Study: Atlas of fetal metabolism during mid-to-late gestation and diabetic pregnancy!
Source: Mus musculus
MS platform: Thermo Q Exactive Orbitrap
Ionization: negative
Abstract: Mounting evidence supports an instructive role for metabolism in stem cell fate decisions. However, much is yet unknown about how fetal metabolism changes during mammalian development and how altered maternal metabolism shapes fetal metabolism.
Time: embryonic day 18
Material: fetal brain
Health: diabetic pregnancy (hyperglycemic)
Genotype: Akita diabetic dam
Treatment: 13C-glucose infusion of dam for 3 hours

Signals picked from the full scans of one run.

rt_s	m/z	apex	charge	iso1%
560	134.0570	1.2e5	-	-
560	391.0225	1.0e5	-	-
560	484.9854	8.4e4	-	-
560	294.0492	7.9e4	-	-
560	182.9381	7.9e4	-	-
560	135.0611	7.2e4	-	-
560	96.9437	5.6e4	-	-
560	135.0367	5.1e4	-	-
560	412.8686	5.0e4	-	-
560	308.0981	4.5e4	-	-
560	446.9755	4.1e4	-	-
560	135.0332	4.1e4	-	-
560	178.9937	3.6e4	-	-
560	295.0524	3.4e4	-	-
560	475.0292	3.2e4	-	-
560	476.9571	3.0e4	-	-
560	272.9472	2.8e4	-	-
560	454.8377	2.7e4	-	-
560	220.1462	2.0e4	-	-
563	417.0197	1.2e5	1	29
563	377.0119	1.1e5	-	-
563	535.0357	9.7e4	-	-
563	336.8865	5.3e4	-	-
563	497.0539	5.2e4	-	-
563	322.0524	5.0e4	-	-
563	419.0262	4.4e4	-	-
566	307.1506	1.5e5	1	26
566	411.9948	8.7e4	-	-
566	135.0464	8.6e4	-	-
566	313.1707	6.4e4	-	-
566	304.9816	3.8e4	-	-
566	379.0176	3.8e4	-	-
566	364.9575	3.4e4	-	-
566	763.1894	3.1e4	-	-
566	184.9887	3.0e4	-	-
566	405.1270	2.5e4	-	-
566	180.9512	2.3e4	-	-
566	91.0298	1.9e4	-	-
569	415.0358	1.7e5	1	18
569	289.1149	1.3e5	-	-
569	183.0298	1.0e5	-	-
569	423.0216	9.7e4	-	-
569	182.9557	7.6e4	-	-
569	346.9471	7.3e4	-	-
569	328.9367	6.1e4	-	-
569	390.9539	4.8e4	-	-
569	290.1184	4.3e4	-	-
569	207.0924	4.3e4	-	-
569	283.5249	4.0e4	-	-
569	663.0232	3.7e4	-	-
569	587.0287	3.3e4	-	-
569	335.1566	3.2e4	-	-
569	388.9649	2.9e4	-	-
569	228.9959	2.4e4	-	-
569	184.9514	2.4e4	-	-
572	665.2135	1.8e5	1	33
572	282.0198	1.5e5	2	39
572	723.9099	8.0e4	1	34
572	242.0334	6.9e4	-	-
572	206.9820	4.6e4	-	-
572	283.0228	4.5e4	-	-
572	126.0019	4.0e4	-	-
572	546.5010	3.9e4	-	-
572	196.0628	2.8e4	-	-
572	310.9877	2.5e4	-	-
572	701.9413	2.5e4	-	-
572	346.0552	2.4e4	-	-
572	135.0076	1.7e4	-	-
576	500.9709	1.8e5	-	-
576	293.9687	1.2e5	-	-
576	182.8969	1.2e5	-	-
576	182.9357	1.1e5	-	-
576	134.9866	9.7e4	-	-
576	276.9803	9.6e4	-	-
576	135.0113	9.5e4	-	-
576	284.9778	8.7e4	-	-
576	609.0869	7.0e4	-	-
576	152.9850	6.1e4	-	-
576	505.9481	5.5e4	-	-
576	647.9143	5.0e4	1	34
576	135.0441	4.6e4	-	-
576	206.9351	4.2e4	-	-
576	79.9556	4.1e4	-	-
576	371.9456	3.5e4	-	-
576	312.4633	3.4e4	-	-
576	523.0562	3.2e4	-	-
576	182.9741	3.2e4	-	-
576	707.0643	2.9e4	-	-
576	178.9023	2.9e4	-	-
576	153.9969	2.5e4	-	-
576	176.0188	2.3e4	-	-
576	94.9547	2.2e4	-	-
576	117.0544	1.7e4	-	-
576	85.0111	1.1e4	-	-
579	252.4901	1.5e5	-	-
579	271.9996	1.4e5	-	-
579	543.9336	9.5e4	-	-
579	565.9599	9.1e4	2	38
579	338.9880	8.6e4	-	-
579	545.9668	8.4e4	1	27
579	570.9623	7.6e4	1	25
579	480.9709	7.0e4	-	-
579	505.6858	7.0e4	3	108
579	576.9477	6.8e4	2	51
579	465.4749	6.2e4	-	-
579	536.0679	6.2e4	-	-
579	528.4570	5.3e4	-	-
579	449.0328	5.1e4	-	-
579	323.0280	4.4e4	-	-
579	524.9606	4.4e4	-	-
579	200.9928	3.7e4	-	-
579	184.9333	3.5e4	-	-
579	641.9107	3.4e4	-	-
579	135.0237	3.3e4	-	-
579	442.9740	3.2e4	-	-
579	460.0264	3.2e4	-	-
579	392.9030	3.0e4	-	-
579	645.9218	3.0e4	-	-
579	587.9360	2.7e4	-	-
579	275.0097	2.6e4	-	-
579	121.0394	2.5e4	-	-
579	126.4977	2.4e4	-	-
579	94.9692	2.1e4	-	-
582	317.0985	8.9e4	-	-
582	456.0210	8.3e4	-	-
582	549.9372	7.1e4	1	29
582	182.9963	4.5e4	-	-
582	583.9646	3.7e4	-	-
582	175.0349	3.5e4	-	-
582	535.9460	3.4e4	-	-
582	415.0754	3.2e4	-	-
582	538.9482	2.8e4	-	-
582	369.9564	2.7e4	-	-
582	308.9778	2.7e4	-	-
585	519.0509	1.2e5	-	-
585	467.0435	1.1e5	-	-
585	766.0171	7.7e4	1	36
585	742.0672	6.5e4	-	-
585	416.9654	5.7e4	-	-
585	336.9994	4.7e4	-	-
585	254.9905	4.6e4	-	-
585	262.9623	4.5e4	-	-
585	339.0353	4.1e4	-	-
585	748.0537	1.9e4	-	-
585	313.0343	1.6e4	-	-
588	545.1015	1.2e5	-	-
588	263.0353	1.1e5	-	-
588	282.0285	8.7e4	-	-
588	182.9914	8.7e4	-	-
588	264.0387	7.6e4	-	-
588	393.0071	7.0e4	-	-
588	205.0343	4.7e4	-	-
588	378.9807	4.1e4	-	-
588	230.9960	3.6e4	-	-
588	160.9609	3.5e4	-	-
588	281.0037	3.3e4	-	-
588	341.1085	3.0e4	-	-
588	373.0993	2.8e4	-	-
588	349.0533	2.4e4	-	-
588	302.0640	2.1e4	-	-
592	566.1222	9.5e4	1	51
592	194.9049	9.3e4	-	-
592	296.0075	8.7e4	-	-
592	569.1322	8.4e4	-	-
592	407.0523	6.4e4	-	-
592	116.9272	6.4e4	-	-
592	585.0940	2.4e4	-	-
592	406.1822	2.4e4	-	-
592	159.0652	2.3e4	-	-
592	282.9618	2.2e4	-	-
592	260.1247	2.0e4	-	-
592	166.0650	1.6e4	-	-
592	460.1790	1.5e4	-	-
592	615.2580	1.5e4	-	-
592	261.1491	1.2e4	-	-
595	492.0854	2.0e5	1	13
595	443.0156	1.5e5	1	14
595	629.1568	8.8e4	-	-
595	545.1486	8.4e4	-	-
595	810.0786	7.3e4	-	-
595	513.1208	6.8e4	-	-
595	341.0295	5.7e4	-	-
595	415.5197	5.6e4	2	55
595	475.0853	5.5e4	-	-
595	200.0553	5.4e4	-	-
595	121.5182	5.4e4	-	-
595	444.1014	5.3e4	-	-
595	479.0365	5.3e4	-	-
595	244.0455	5.0e4	-	-
595	832.0514	5.0e4	1	53
595	75.7708	4.7e4	-	-
595	129.0418	4.4e4	-	-
595	130.5331	4.3e4	-	-
595	727.1322	4.1e4	-	-
595	408.0891	3.5e4	-	-
595	118.9972	3.1e4	-	-
595	316.0331	2.7e4	-	-
595	274.1406	2.2e4	-	-
595	443.0968	2.1e4	-	-
595	127.0500	1.5e4	-	-
